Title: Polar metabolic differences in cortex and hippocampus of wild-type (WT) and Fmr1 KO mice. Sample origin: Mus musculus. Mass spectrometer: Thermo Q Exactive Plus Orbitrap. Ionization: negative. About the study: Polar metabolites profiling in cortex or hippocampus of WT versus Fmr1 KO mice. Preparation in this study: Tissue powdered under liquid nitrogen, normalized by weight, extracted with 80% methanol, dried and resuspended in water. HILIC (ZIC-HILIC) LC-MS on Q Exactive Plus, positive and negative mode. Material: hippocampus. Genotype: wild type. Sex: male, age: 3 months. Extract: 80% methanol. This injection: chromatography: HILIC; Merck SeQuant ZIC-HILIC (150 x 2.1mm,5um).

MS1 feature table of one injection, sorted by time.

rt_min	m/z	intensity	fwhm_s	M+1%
10.81	129.091	2.8e5	22	-
10.81	226.941	2.7e5	28	2
10.81	83.024	1.4e5	19	-
10.81	168.980	8.6e4	17	-
10.81	246.062	7.3e4	15	-
10.81	218.012	4.4e4	17	-
10.81	400.907	3.6e4	19	-
10.81	338.004	3.2e4	29	-
10.81	137.035	3.2e4	10	-
10.81	474.059	3.0e4	17	-
10.81	126.091	2.9e4	6	-
10.81	322.930	1.7e5	18	-
10.81	655.111	6.3e4	19	27
10.81	649.100	5.3e4	16	33
10.81	228.051	3.8e4	15	-
10.83	308.978	6.2e4	21	-
10.83	731.101	5.7e4	22	-
10.83	125.034	3.9e4	15	-
10.83	334.958	3.6e4	16	-
10.83	167.978	3.5e4	19	-
10.83	116.079	3.0e4	52	-
10.84	687.107	1.1e5	21	-
10.84	329.028	6.0e4	13	-
10.85	143.107	3.3e5	20	-
10.85	588.075	2.9e5	19	-
10.85	130.086	2.1e5	170	-
10.85	669.060	9.9e4	19	30
10.85	259.013	8.0e4	17	-
10.85	324.919	4.1e4	19	-
10.85	201.113	3.4e4	23	-
10.85	210.972	3.1e4	13	-
10.86	611.105	3.8e4	19	-
10.86	306.006	3.3e4	19	-
10.88	113.034	6.2e4	26	-
10.88	74.989	3.9e4	48	-
10.88	293.534	3.0e4	16	-
10.90	229.046	2.4e5	25	10
10.90	129.018	1.9e5	12	-
10.90	589.079	5.1e4	16	-
10.90	298.024	3.2e4	16	-
10.93	275.017	2.1e5	18	-
10.93	138.969	8.8e4	9	-
10.93	302.065	3.9e4	16	-
10.93	248.060	3.0e4	16	-
10.95	128.034	2.7e5	12	-
10.95	88.039	2.6e5	7	-
10.95	87.007	2.1e5	6	-
10.95	88.987	1.3e5	19	-
10.95	288.950	3.9e4	11	-
10.95	158.943	2.9e4	41	-
10.98	264.952	2.3e5	29	6
10.98	190.991	3.0e4	7	-
11.00	129.091	3.1e5	20	-
11.00	561.977	6.9e4	12	-
11.00	404.044	5.8e4	19	-
11.00	180.521	5.6e4	20	-
11.00	145.050	5.0e4	12	-
11.00	519.994	4.7e4	18	20
11.00	137.060	3.7e4	29	-
11.00	122.032	3.0e4	71	-
11.01	482.961	6.1e4	16	-
11.03	463.986	1.2e5	20	-
11.05	90.970	1.5e5	68	-
11.05	174.936	1.1e5	26	-
11.05	191.007	7.9e4	10	-
11.05	194.936	5.3e4	19	-
11.05	191.033	4.5e4	7	-
11.05	463.999	1.2e5	18	12
11.07	191.010	1.9e5	13	-
11.07	293.997	1.2e5	21	-
11.07	130.997	3.9e4	23	-
11.07	464.988	3.8e4	19	-
11.07	190.999	3.2e4	4	-
11.07	357.998	3.1e4	16	-
11.08	372.971	2.5e5	19	-
11.08	539.984	3.5e4	13	-
11.10	371.974	6.5e4	20	-
11.10	191.106	4.5e4	15	-
11.10	206.162	3.3e4	93	-
11.10	199.097	3.1e4	77	-
11.10	100.039	3.0e4	51	-
11.10	450.948	4.5e4	15	-
11.10	561.966	3.8e4	7	-
11.12	336.016	2.5e5	19	-
11.12	373.971	4.2e4	18	-
11.12	103.039	3.6e4	52	-
11.12	130.021	3.4e4	22	-
11.12	621.038	2.9e4	22	-
11.15	194.927	8.5e4	15	-
11.15	216.909	7.3e4	15	-
11.15	80.964	6.5e4	25	-
11.15	145.050	4.4e4	9	-
11.15	118.040	4.1e4	19	-
11.15	217.016	4.1e4	16	-
11.15	346.056	9.5e4	3	-
11.17	98.955	1.0e5	20	-
11.17	626.190	3.1e4	19	-
11.17	214.986	3.0e4	15	-
11.20	212.988	1.8e5	19	-
11.20	126.988	5.7e4	19	-
11.20	230.999	5.5e4	13	-
11.20	216.919	4.7e4	18	-
11.20	154.998	4.5e4	23	-
11.20	191.102	4.1e4	7	-
11.20	213.001	3.4e4	19	-
11.22	625.187	1.2e5	18	-
11.22	118.941	1.0e5	23	-
11.22	358.055	8.3e4	25	19
11.22	79.956	6.5e4	25	-
11.22	191.004	4.3e4	9	-
11.22	136.939	3.6e4	20	-
11.22	310.968	3.3e4	16	-
11.22	194.027	3.1e4	16	-
11.24	191.026	1.6e5	26	-
11.24	187.024	6.3e4	17	-
11.24	208.534	3.8e4	18	-
11.27	432.971	1.1e5	20	-
11.27	157.051	7.4e4	6	-
11.27	131.070	3.2e4	86	-
11.27	582.015	3.1e4	13	-
11.29	90.970	1.9e5	200	-
11.29	231.031	1.1e5	20	-
11.29	560.034	4.1e4	16	-
11.29	110.035	4.0e4	19	-
11.29	252.981	3.7e4	18	-
11.29	97.039	3.7e4	4	-
11.29	135.044	3.6e4	68	-
11.29	187.144	3.4e4	16	-
11.29	191.106	3.3e4	10	-
11.30	605.074	1.2e5	18	-
11.32	638.031	1.6e5	20	-
11.32	318.512	7.6e4	17	-
11.34	368.999	1.7e5	25	8
11.37	525.020	1.9e5	18	16
11.37	292.892	1.0e5	16	-
11.37	301.531	7.4e4	10	22
11.37	626.053	4.0e4	17	-
11.37	606.075	3.6e4	18	-
11.37	639.034	3.2e4	19	-
11.37	463.071	1.9e5	20	22
11.39	88.039	3.1e5	10	-
11.39	484.049	1.6e5	15	17
11.39	146.045	1.5e5	7	-
11.39	114.018	5.2e4	4	-
11.39	132.867	4.9e4	4	-
11.39	303.084	3.0e4	6	-
11.41	128.070	4.5e4	23	-
11.41	201.113	3.5e4	35	-
11.41	189.077	3.0e4	12	-
11.41	177.077	2.9e4	12	-
11.44	432.126	1.8e5	13	-
11.44	254.982	4.5e4	13	-
11.44	144.056	3.2e4	19	-
11.44	310.902	4.2e4	16	-
11.46	131.034	5.6e4	22	-
11.46	254.913	3.7e4	33	-
11.49	216.135	6.4e4	19	-
11.49	220.899	3.6e4	12	-
11.49	172.062	3.4e4	9	-
11.49	198.917	3.0e4	36	-
11.49	399.010	3.0e4	22	-
11.49	133.040	2.9e4	13	-
11.51	93.008	3.1e4	17	-
11.54	922.567	7.0e4	6	-
11.54	152.926	4.0e4	95	-
11.56	88.039	3.3e5	7	-
11.56	130.050	1.6e5	6	-
11.56	132.029	8.7e4	36	-
11.56	145.061	6.8e4	6	-
11.56	114.018	5.6e4	6	-
11.56	308.072	5.1e4	45	-
11.58	131.081	1.2e5	20	-
11.58	94.992	7.5e4	54	-
11.61	885.544	1.3e5	6	-
11.61	160.051	3.3e4	6	-
11.63	422.088	1.4e5	19	16
11.64	307.080	1.0e5	95	-
11.66	129.091	2.9e5	67	-
11.66	360.971	1.6e5	20	-
11.66	136.948	8.4e4	137	-
11.66	168.990	8.3e4	20	-
11.66	922.358	3.8e4	6	-
11.66	382.953	2.9e4	18	-
11.71	272.089	5.9e4	31	19
11.73	83.024	2.2e5	12	-
11.73	145.051	2.1e5	13	-
11.73	148.051	1.6e5	13	-
11.73	122.035	1.6e5	20	-
11.73	134.035	1.5e5	12	-
11.73	133.051	1.2e5	13	-
11.73	82.028	1.2e5	66	-
11.73	92.024	1.0e5	20	-
11.73	234.913	9.9e4	48	-
11.73	110.035	7.1e4	12	-
11.73	187.062	6.1e4	7	-
11.73	202.073	6.1e4	10	-
11.73	149.046	6.0e4	6	-
11.73	177.077	6.0e4	17	-
11.73	125.034	5.2e4	20	-
11.73	173.046	4.7e4	10	-
11.73	138.066	4.6e4	9	-
11.73	86.023	4.1e4	10	-
11.73	97.039	3.9e4	13	-
11.73	162.959	3.8e4	10	-
11.73	119.024	3.6e4	6	-
11.73	123.019	3.6e4	9	-
11.73	99.019	3.5e4	13	-
11.73	164.046	3.4e4	6	-
11.73	458.948	3.4e4	19	-
11.73	166.061	3.2e4	6	-
11.73	96.055	3.0e4	6	-
11.73	113.034	3.0e4	22	-
11.75	241.012	4.6e4	15	-
11.75	159.984	4.5e4	22	-
11.78	404.131	2.0e5	16	17
11.78	418.955	4.9e4	26	-
11.78	164.071	3.6e4	92	-
11.78	173.117	3.2e4	52	-
11.78	137.060	3.1e4	60	-
11.78	204.913	3.0e4	9	-
11.78	186.114	2.9e4	47	-
11.80	304.061	1.0e5	19	-
11.80	342.960	7.7e4	15	-
11.80	252.924	5.9e4	42	-
11.80	312.891	3.3e4	39	-
11.80	100.039	3.0e4	52	-
11.80	99.007	2.9e4	31	-
11.81	338.049	1.2e5	26	14
11.81	321.982	3.5e4	17	35
11.83	121.028	2.7e5	45	-
11.83	390.116	8.9e4	15	-
11.83	204.033	3.9e4	20	-
11.83	175.043	3.3e4	39	-
11.85	131.035	2.0e5	6	-
11.85	157.051	1.5e5	12	-
11.85	118.040	1.4e5	13	-
11.85	159.113	1.0e5	23	-
11.85	186.078	7.8e4	20	-
11.85	146.035	4.9e4	10	-
11.85	370.021	4.0e4	28	-
11.85	140.071	3.7e4	119	-
11.85	228.089	3.7e4	6	-
11.85	225.089	3.2e4	10	-
11.85	151.050	3.1e4	9	-
11.90	254.991	6.8e4	12	-
11.95	544.954	5.4e4	20	-
11.95	248.023	3.7e4	22	-
11.97	85.028	2.7e5	15	-
11.97	74.992	1.5e5	122	-
11.97	121.051	1.4e5	9	-
11.97	171.067	1.4e5	9	-
11.97	120.055	1.3e5	9	-
11.97	91.029	1.3e5	9	-
11.97	130.040	1.3e5	22	-
11.97	131.035	1.2e5	9	-
11.97	175.062	9.4e4	9	-
11.97	202.073	6.5e4	6	-
11.97	189.077	6.2e4	20	-
11.97	116.024	6.0e4	6	-
11.97	133.040	5.3e4	7	-
11.97	119.024	4.1e4	9	-
11.97	210.078	3.7e4	7	-
11.97	136.862	3.2e4	16	-
11.98	543.952	2.0e5	22	-
12.00	176.941	7.0e4	73	-
12.00	187.062	6.0e4	9	-
12.00	134.864	5.5e4	29	-
12.00	201.077	4.0e4	15	-
12.02	579.028	2.9e5	19	16
12.02	237.007	2.4e5	15	9
12.02	271.473	4.7e4	16	32
12.04	545.951	3.8e4	20	-
12.04	192.919	3.5e4	22	-
12.04	565.933	3.5e4	19	-
12.04	75.993	3.3e4	23	-
12.07	115.075	3.1e5	6	-
12.07	131.035	1.1e5	7	-
12.07	132.867	1.0e5	26	-
12.07	186.078	5.1e4	7	-
12.07	123.901	4.5e4	39	-
12.09	145.051	1.6e5	10	-
12.09	93.008	5.4e4	18	-
12.09	177.077	4.4e4	7	-
12.09	172.062	4.3e4	7	-
12.09	173.046	3.9e4	9	-
12.09	146.071	3.5e4	9	-
12.09	97.039	3.3e4	7	-
12.09	99.019	3.2e4	7	-
12.09	216.089	3.0e4	6	-
12.09	139.050	3.0e4	7	-
12.14	196.928	4.0e4	68	-
12.14	198.923	3.6e4	64	-
12.17	159.893	3.2e4	34	-
12.19	328.059	4.4e4	165	-
12.19	148.961	3.0e4	25	-
12.22	132.983	3.4e4	54	-
12.24	128.034	2.2e5	16	-
12.24	210.931	3.6e4	44	-
12.24	246.930	3.2e4	24	-
12.24	485.199	3.1e4	19	-
12.26	158.943	5.6e4	76	-
12.29	145.051	2.5e5	16	-
12.29	131.035	1.9e5	9	-
12.29	90.008	1.6e5	29	-
12.29	121.051	1.5e5	19	-
12.29	157.051	1.4e5	17	-
12.29	133.051	1.4e5	20	-
12.29	118.040	1.3e5	23	-
12.29	91.029	1.2e5	7	-
12.29	171.067	1.2e5	17	-
12.29	147.067	1.0e5	17	-
12.29	187.062	8.2e4	15	-
12.29	107.024	6.9e4	15	-
12.29	160.051	6.8e4	17	-
12.29	202.073	6.5e4	16	-
12.29	198.078	6.4e4	15	-
12.29	146.071	6.4e4	15	-
12.29	149.046	5.9e4	16	-
12.29	119.024	5.8e4	16	-
12.29	124.050	5.5e4	6	-
12.29	177.077	5.4e4	17	-
12.29	133.040	5.3e4	7	-
12.29	146.035	5.1e4	16	-
12.29	135.055	4.6e4	15	-
12.29	201.077	4.6e4	16	-
12.29	216.089	4.2e4	16	-
12.29	138.066	4.1e4	16	-
12.29	184.062	3.9e4	16	-
12.29	150.030	3.8e4	12	-
12.29	210.078	3.7e4	15	-
12.29	188.057	3.6e4	7	-
12.29	174.066	3.6e4	9	-
12.29	191.057	3.4e4	9	-
12.29	139.050	3.4e4	16	-
12.29	123.019	3.0e4	12	-
12.29	119.060	3.0e4	7	-
12.31	323.146	5.9e4	19	-
12.31	224.915	3.9e4	42	-
12.31	134.959	3.4e4	67	-
12.34	316.848	4.7e4	36	-
12.36	91.029	1.9e5	9	-
12.36	122.035	1.7e5	17	-
12.36	136.051	1.6e5	17	-
12.36	92.024	1.1e5	17	-
12.36	175.062	9.0e4	17	-
12.36	189.077	8.6e4	15	-
12.36	162.066	8.6e4	17	-
12.36	144.056	8.4e4	17	-
12.36	137.035	7.0e4	16	-
12.36	95.024	6.9e4	23	-
12.36	190.073	5.2e4	15	-
12.36	162.892	4.2e4	38	-
12.36	158.046	4.1e4	12	-
12.36	164.046	4.1e4	16	-
12.36	189.003	3.9e4	15	-
12.36	226.073	3.3e4	4	-
12.36	312.850	3.3e4	28	-
12.36	228.089	3.2e4	8	-
12.39	236.870	1.0e5	36	-
12.39	315.848	3.7e4	25	-
12.39	131.070	3.3e4	35	-
12.39	160.892	3.1e4	45	-
12.39	156.894	2.9e4	26	-
12.39	234.872	1.3e5	54	-
12.39	318.848	6.1e4	33	-
12.41	143.107	3.0e5	10	-
12.41	238.870	1.5e5	48	-
12.41	237.871	1.5e5	45	-
12.41	242.873	8.6e4	42	-
12.43	240.871	2.3e5	45	-
12.43	131.035	1.0e5	6	-
12.43	152.046	2.9e4	6	-
12.46	239.871	1.0e5	46	-
12.48	115.075	3.2e5	23	-
12.48	129.091	2.6e5	7	-
12.48	110.023	1.3e5	9	-
12.48	230.151	6.8e4	23	15
12.49	286.057	3.3e4	20	-
12.51	143.107	3.0e5	12	-
12.51	213.143	2.9e4	15	-
12.53	146.101	1.5e5	12	-
12.53	265.057	1.2e5	23	-
12.56	440.022	4.2e4	16	-
12.56	133.991	3.8e4	190	-
12.58	110.023	2.4e5	6	-
12.58	364.026	7.5e4	20	-
12.58	185.090	7.3e4	29	-
12.58	386.008	3.5e4	15	-
12.58	219.066	2.9e4	22	-
12.58	287.039	3.8e4	25	-
12.58	424.036	2.9e4	15	15
12.60	216.051	1.0e5	16	-
12.60	244.167	3.4e4	21	-
12.60	461.990	3.2e4	16	-
12.63	284.041	6.9e4	15	15
12.63	196.061	5.6e4	15	-
12.63	243.081	5.5e4	26	-
12.63	159.527	4.6e4	20	-
12.63	358.018	4.4e4	16	-
12.63	331.184	3.4e4	16	-
